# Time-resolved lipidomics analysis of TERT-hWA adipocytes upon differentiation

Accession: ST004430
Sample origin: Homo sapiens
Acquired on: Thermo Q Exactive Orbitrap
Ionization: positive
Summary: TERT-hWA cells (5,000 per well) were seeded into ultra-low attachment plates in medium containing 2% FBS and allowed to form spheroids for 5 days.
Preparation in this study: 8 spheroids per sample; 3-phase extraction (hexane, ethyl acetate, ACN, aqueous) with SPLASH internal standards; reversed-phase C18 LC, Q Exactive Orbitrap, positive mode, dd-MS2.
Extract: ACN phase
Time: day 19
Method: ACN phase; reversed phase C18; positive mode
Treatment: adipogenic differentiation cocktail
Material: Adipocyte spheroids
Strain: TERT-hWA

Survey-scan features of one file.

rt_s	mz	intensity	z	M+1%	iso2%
1025	285.243	4.4e4	-	-	-
1025	463.132	3.6e4	-	-	-
1027	300.114	4.8e4	-	-	-
1027	544.893	4.0e4	-	-	-
1027	328.321	3.9e4	-	-	-
1030	1054.299	1.8e5	1	98	94
1030	304.212	4.9e4	-	-	-
1030	341.195	4.4e4	-	-	-
1030	379.253	3.8e4	-	-	-
1032	427.847	4.8e4	-	-	-
1035	688.201	4.1e4	-	-	-
1035	625.850	3.9e4	-	-	-
1038	795.649	1.8e5	1	53	-
1038	310.201	3.8e4	-	-	-
1040	693.837	4.4e4	-	-	-
1040	613.184	4.3e4	-	-	-
1040	611.629	4.0e4	-	-	-
1043	344.035	4.3e4	-	-	-
1043	563.822	3.7e4	-	-	-
1046	764.677	1.1e5	1	65	-
1046	298.246	3.7e4	-	-	-
1048	769.633	1.0e5	1	61	-
1048	305.252	5.1e4	-	-	-
1048	479.394	4.0e4	-	-	-
1051	743.617	7.5e4	-	-	-
1051	536.804	4.8e4	-	-	-
1051	322.223	4.5e4	-	-	-
1051	346.032	4.1e4	-	-	-
1051	631.810	4.0e4	-	-	-
1051	441.211	3.9e4	-	-	-
1051	338.232	3.8e4	-	-	-
1054	279.121	4.3e4	-	-	-
1056	538.801	4.2e4	-	-	-
1059	399.200	4.4e4	-	-	-
1062	555.178	3.9e4	-	-	-
1062	703.868	3.8e4	-	-	-
1070	468.816	5.0e4	-	-	-
1070	400.828	4.8e4	-	-	-
1070	470.813	4.7e4	-	-	-
1070	761.824	4.6e4	-	-	-
1073	375.214	6.0e4	-	-	-
1073	311.221	5.2e4	-	-	-
1073	820.779	5.0e4	-	-	-
1073	276.217	4.9e4	-	-	-
1073	276.181	4.8e4	-	-	-
1073	289.178	3.8e4	-	-	-
1075	1130.318	1.8e5	1	45	-
1075	1129.319	1.5e5	-	-	-
1075	1128.318	1.2e5	-	-	-
1075	337.163	4.5e4	-	-	-
1075	274.189	4.5e4	-	-	-
1078	409.272	5.2e4	-	-	-
1078	327.382	4.9e4	-	-	-
1078	845.801	4.6e4	-	-	-
1078	351.178	4.6e4	-	-	-
1078	279.180	4.4e4	-	-	-
1078	318.119	4.3e4	-	-	-
1078	330.191	3.4e4	-	-	-
1081	289.141	5.0e4	-	-	-
1081	439.873	4.2e4	-	-	-
1083	489.877	4.6e4	-	-	-
1083	855.829	3.9e4	-	-	-
1086	393.288	6.5e4	-	-	-
1086	888.768	4.6e4	-	-	-
1086	353.194	4.2e4	-	-	-
1086	364.931	3.9e4	-	-	-
1086	606.788	3.8e4	-	-	-
1089	326.254	4.7e4	-	-	-
1089	320.244	4.6e4	-	-	-
1089	384.348	4.6e4	-	-	-
1089	803.545	4.5e4	-	-	-
1089	319.285	4.2e4	-	-	-
1089	300.114	4.1e4	-	-	-
1091	402.825	4.4e4	-	-	-
1091	344.186	4.2e4	-	-	-
1094	906.827	1.1e5	-	-	-
1094	344.035	4.0e4	-	-	-
1094	672.527	4.0e4	-	-	-
1094	279.121	3.9e4	-	-	-
1097	731.844	4.3e4	-	-	-
1097	544.893	4.3e4	-	-	-
1097	328.248	3.8e4	-	-	-
1102	839.654	1.7e5	1	58	-
1102	300.254	4.6e4	-	-	-
1102	625.850	4.5e4	-	-	-
1102	258.207	4.5e4	-	-	-
1102	276.145	4.3e4	-	-	-
1102	479.394	4.2e4	-	-	-
1105	385.293	4.1e4	-	-	-
1107	321.206	4.8e4	-	-	-
1107	432.919	4.3e4	-	-	-
1110	427.847	4.8e4	-	-	-
1110	357.204	4.3e4	-	-	-
1112	613.184	4.9e4	-	-	-
1115	771.648	1.9e5	1	55	-
1115	766.693	1.7e5	1	61	-
1115	276.181	5.1e4	-	-	-
1115	348.202	4.5e4	-	-	-
1115	322.296	4.4e4	-	-	-
1118	421.889	4.8e4	-	-	-
1118	353.194	4.4e4	-	-	-
1118	285.169	4.4e4	-	-	-
1120	604.791	5.1e4	-	-	-
1123	332.916	6.0e4	-	-	-
1123	379.253	4.0e4	-	-	-
1123	346.032	3.7e4	-	-	-
1126	400.903	6.1e4	-	-	-
1126	381.341	4.7e4	-	-	-
1126	279.194	3.9e4	-	-	-
1128	456.231	5.2e4	-	-	-
1131	344.186	5.4e4	-	-	-
1131	318.228	4.4e4	-	-	-
1131	341.195	4.4e4	-	-	-
1131	702.537	4.4e4	-	-	-
1131	761.824	4.3e4	-	-	-
1134	286.274	4.0e4	-	-	-
1136	438.349	4.3e4	-	-	-
1136	384.348	3.7e4	-	-	-
1139	337.163	4.9e4	-	-	-
1139	470.813	4.4e4	-	-	-
1139	358.854	4.2e4	-	-	-
1139	439.873	4.2e4	-	-	-
1142	253.105	4.3e4	-	-	-
1142	315.150	4.0e4	-	-	-
1144	845.801	5.2e4	-	-	-
1144	352.234	4.9e4	-	-	-
1144	300.114	4.7e4	-	-	-
1144	590.398	4.2e4	-	-	-
1144	257.175	3.9e4	-	-	-
1147	318.119	4.3e4	-	-	-
1147	350.218	3.6e4	-	-	-
1150	697.850	6.0e4	-	-	-
1150	693.837	4.5e4	-	-	-
1152	300.254	5.5e4	-	-	-
1152	628.194	5.4e4	-	-	-
1152	276.217	5.0e4	-	-	-
1152	252.217	4.8e4	-	-	-
1152	279.121	4.7e4	-	-	-
1152	368.293	4.2e4	-	-	-
1152	563.823	3.7e4	-	-	-
1155	381.341	4.3e4	-	-	-
1155	495.835	4.2e4	-	-	-
1158	316.212	5.3e4	-	-	-
1158	353.194	4.9e4	-	-	-
1160	964.786	8.6e4	-	-	-
1160	352.103	6.5e4	-	-	-
1160	703.868	4.3e4	-	-	-
1160	341.094	3.7e4	-	-	-
1163	867.685	1.4e5	1	58	-
1163	818.782	8.2e4	-	-	-
1163	341.267	4.2e4	-	-	-
1163	368.426	3.9e4	-	-	-
1166	544.893	4.7e4	-	-	-
1166	457.351	4.3e4	-	-	-
1166	305.172	4.2e4	-	-	-
1168	462.147	6.7e4	-	-	-
1171	538.165	5.0e4	-	-	-
1171	625.850	4.5e4	-	-	-
1171	344.035	4.3e4	-	-	-
1171	289.178	4.0e4	-	-	-
1174	285.243	5.0e4	-	-	-
1174	286.274	3.9e4	-	-	-
1176	514.876	6.5e4	-	-	-
1176	399.179	6.4e4	-	-	-
1176	285.965	4.5e4	-	-	-
1179	705.584	1.6e5	-	-	-
1179	700.629	1.1e5	-	-	-
1179	289.142	4.5e4	-	-	-
1182	815.654	1.6e5	1	54	-
1182	898.789	1.2e5	1	58	-
1182	903.742	9.6e4	1	82	-
1182	702.537	4.8e4	-	-	-
1182	421.889	4.8e4	-	-	-
1182	557.864	4.2e4	-	-	-
1187	896.799	1.1e5	-	-	-
1187	310.201	5.2e4	-	-	-
1187	341.195	4.6e4	-	-	-
1190	872.771	1.2e5	1	61	-
1190	768.709	1.2e5	1	52	-
1190	773.664	1.1e5	1	47	-
1192	877.727	1.4e5	1	61	-
1192	626.845	1.3e5	-	-	-
1192	378.901	9.4e4	-	-	-
1192	379.253	5.1e4	-	-	-
1192	855.830	4.8e4	-	-	-
1192	562.521	4.8e4	-	-	-
1192	489.877	4.7e4	-	-	-
1192	693.837	4.6e4	-	-	-
1192	305.172	4.4e4	-	-	-
1192	536.879	4.3e4	-	-	-
1192	377.269	4.1e4	-	-	-
1192	378.322	4.0e4	-	-	-
1195	752.792	7.1e4	-	-	-
1195	368.292	5.2e4	-	-	-
1195	750.559	4.4e4	-	-	-
1195	319.285	4.0e4	-	-	-
1195	385.293	3.9e4	-	-	-
1198	626.213	5.9e4	-	-	-
1198	820.778	5.9e4	-	-	-
1198	330.264	4.6e4	-	-	-
1198	590.398	4.5e4	-	-	-
1198	336.238	4.1e4	-	-	-
1198	328.248	4.1e4	-	-	-
1200	264.929	8.9e4	-	-	-
1200	253.105	5.2e4	-	-	-
1200	1042.802	4.3e4	-	-	-
1203	399.200	5.4e4	-	-	-
1203	582.864	4.4e4	-	-	-
1203	701.409	4.1e4	-	-	-
1205	310.223	5.5e4	-	-	-
1208	974.815	7.0e4	-	-	-
1208	321.240	4.9e4	-	-	-
1208	341.267	3.9e4	-	-	-
1211	886.769	6.4e4	-	-	-
1211	834.756	5.4e4	-	-	-
1211	265.105	4.6e4	-	-	-
1211	913.788	4.1e4	-	-	-
1213	348.202	4.6e4	-	-	-
1213	536.804	4.6e4	-	-	-
1216	351.178	5.2e4	-	-	-
1216	258.207	5.2e4	-	-	-
1216	888.767	4.7e4	-	-	-
1219	283.176	4.4e4	-	-	-
1219	267.232	4.4e4	-	-	-
1221	427.847	5.6e4	-	-	-
1221	276.217	5.2e4	-	-	-
1221	285.169	5.2e4	-	-	-
1221	625.850	4.7e4	-	-	-
1221	464.294	4.6e4	-	-	-
1221	353.194	4.5e4	-	-	-
1221	803.544	4.5e4	-	-	-
1221	316.212	4.3e4	-	-	-
1224	310.913	6.7e4	-	-	-
1224	557.446	5.6e4	-	-	-
1224	322.296	4.0e4	-	-	-
1227	828.811	1.5e5	-	-	-
1227	298.246	5.4e4	-	-	-
1227	274.189	5.2e4	-	-	-
1227	672.527	4.7e4	-	-	-
1227	309.284	4.2e4	-	-	-
1229	288.217	5.9e4	-	-	-
1232	279.180	5.5e4	-	-	-
1232	301.163	4.7e4	-	-	-
1232	432.919	4.5e4	-	-	-
1235	905.758	1.9e5	1	58	-
1235	900.803	1.8e5	1	67	31
1235	295.943	5.2e4	-	-	-
1235	456.230	4.9e4	-	-	-
1235	674.775	3.6e4	-	-	-
1237	876.799	1.3e5	1	54	-
1237	628.194	4.2e4	-	-	-
1243	638.657	4.2e4	-	-	-
1245	895.718	8.7e4	-	-	-
1245	851.784	6.3e4	-	-	-
1245	287.962	4.6e4	-	-	-
1251	352.234	4.6e4	-	-	-
1253	735.541	7.7e4	-	-	-
1253	830.809	5.9e4	-	-	-
1253	538.800	5.0e4	-	-	-
1253	322.223	4.9e4	-	-	-
1253	954.756	4.8e4	-	-	-
1253	631.810	4.4e4	-	-	-
1256	604.790	5.1e4	-	-	-
1259	817.670	6.6e4	-	-	-
1259	845.801	5.8e4	-	-	-
1259	336.238	3.9e4	-	-	-
1261	651.868	1.1e5	-	-	-
1261	329.230	6.2e4	-	-	-
1261	272.259	5.3e4	-	-	-
1261	276.181	4.9e4	-	-	-
1264	583.880	1.6e5	-	-	-
1264	310.201	6.4e4	-	-	-
1264	693.837	5.3e4	-	-	-
1264	638.657	4.5e4	-	-	-
1264	334.223	4.2e4	-	-	-
1267	694.833	9.9e4	-	-	-
1267	346.032	4.5e4	-	-	-
1267	407.280	4.2e4	-	-	-
1267	492.442	4.0e4	-	-	-
1269	558.858	1.5e5	-	-	-
1269	709.826	9.1e4	-	-	-
1269	803.544	4.1e4	-	-	-
1272	381.341	5.1e4	-	-	-
1272	344.186	4.8e4	-	-	-
1272	295.943	4.8e4	-	-	-
1272	306.944	4.6e4	-	-	-
1272	672.526	4.3e4	-	-	-
1275	446.889	8.5e4	-	-	-
1275	311.221	5.4e4	-	-	-
1275	348.202	4.4e4	-	-	-
1277	462.147	7.8e4	-	-	-
1277	820.778	5.9e4	-	-	-
1277	285.965	5.4e4	-	-	-
1277	1042.802	4.9e4	-	-	-
1277	562.521	4.8e4	-	-	-
1277	709.516	4.7e4	-	-	-
1277	606.788	4.7e4	-	-	-
1277	321.206	4.5e4	-	-	-
1280	421.889	5.2e4	-	-	-
1280	309.284	5.1e4	-	-	-
1280	409.272	5.1e4	-	-	-
1280	319.285	4.7e4	-	-	-
1280	377.269	4.3e4	-	-	-
1280	364.931	4.2e4	-	-	-
1280	291.157	4.1e4	-	-	-
1280	357.204	4.0e4	-	-	-
1280	273.139	4.0e4	-	-	-
1283	339.178	4.4e4	-	-	-
1285	432.919	4.8e4	-	-	-
1288	923.748	8.7e4	-	-	-
1288	456.230	5.3e4	-	-	-
1288	536.804	5.0e4	-	-	-
1288	300.254	4.3e4	-	-	-
1288	257.211	4.0e4	-	-	-
1290	274.189	4.2e4	-	-	-
1293	810.753	8.2e4	-	-	-
1293	787.842	6.5e4	-	-	-
1293	420.260	6.0e4	-	-	-
1293	291.194	4.4e4	-	-	-
1293	252.217	4.4e4	-	-	-
1293	349.237	4.2e4	-	-	-
1293	441.211	4.1e4	-	-	-
1296	838.840	1.6e5	-	-	-
1296	353.231	4.6e4	-	-	-
1296	369.298	4.6e4	-	-	-
1296	625.850	4.5e4	-	-	-
1296	701.409	4.4e4	-	-	-
1298	897.732	1.5e5	1	52	-
1301	375.214	6.1e4	-	-	-
1301	344.035	4.8e4	-	-	-
1301	283.176	4.6e4	-	-	-
1301	697.850	4.5e4	-	-	-
1304	750.795	1.1e5	-	-	-
1304	499.906	9.1e4	-	-	-
1304	402.358	5.4e4	-	-	-
1304	268.155	4.8e4	-	-	-
1304	693.837	4.3e4	-	-	-
1306	298.246	5.5e4	-	-	-
1306	448.351	5.1e4	-	-	-
1306	408.231	5.0e4	-	-	-
1306	289.141	4.9e4	-	-	-
1306	346.032	4.1e4	-	-	-
1309	295.190	4.3e4	-	-	-
1309	672.778	4.3e4	-	-	-
1309	631.810	4.1e4	-	-	-
1312	871.716	1.1e5	-	-	-
1312	300.114	4.9e4	-	-	-
1312	464.294	4.2e4	-	-	-
1314	315.150	5.8e4	-	-	-
1317	310.223	6.4e4	-	-	-
1317	341.094	4.9e4	-	-	-
1320	355.282	6.7e4	-	-	-
1320	322.296	5.0e4	-	-	-
1320	613.184	4.7e4	-	-	-
1320	289.178	4.5e4	-	-	-
1322	409.272	4.9e4	-	-	-
1322	252.051	4.4e4	-	-	-
1322	305.172	4.4e4	-	-	-
1322	431.238	4.1e4	-	-	-
1325	427.246	5.2e4	-	-	-
1325	628.194	4.5e4	-	-	-
1328	274.171	6.1e4	-	-	-
1328	538.146	5.5e4	-	-	-
1330	672.526	5.4e4	-	-	-
1330	258.207	5.0e4	-	-	-
1330	316.212	4.9e4	-	-	-
1330	466.876	4.7e4	-	-	-
1330	604.791	4.3e4	-	-	-
1333	719.855	9.0e4	-	-	-
1333	762.821	7.8e4	-	-	-
1333	441.210	5.0e4	-	-	-
1333	697.850	4.5e4	-	-	-
1333	456.230	4.2e4	-	-	-
1336	300.254	4.5e4	-	-	-
1336	625.850	4.3e4	-	-	-
1338	538.801	5.1e4	-	-	-
1338	357.204	4.4e4	-	-	-
1341	355.173	4.6e4	-	-	-
1341	283.973	4.3e4	-	-	-
1341	855.828	4.2e4	-	-	-
1344	616.817	9.9e4	-	-	-
1344	341.267	4.6e4	-	-	-
1346	276.218	5.5e4	-	-	-
1346	1032.774	5.4e4	-	-	-
1349	291.194	5.0e4	-	-	-
1349	392.229	4.7e4	-	-	-
1352	344.186	5.2e4	-	-	-
1352	300.114	4.8e4	-	-	-
1354	322.296	5.4e4	-	-	-
1354	326.254	5.0e4	-	-	-
1354	315.150	4.9e4	-	-	-
1354	954.756	4.8e4	-	-	-
1354	407.280	4.5e4	-	-	-
1357	641.839	9.5e4	-	-	-
1357	432.919	4.5e4	-	-	-
1357	560.424	4.2e4	-	-	-
1360	427.847	5.9e4	-	-	-
1360	322.223	4.2e4	-	-	-
1362	363.930	1.1e5	-	-	-
1362	399.250	6.3e4	-	-	-
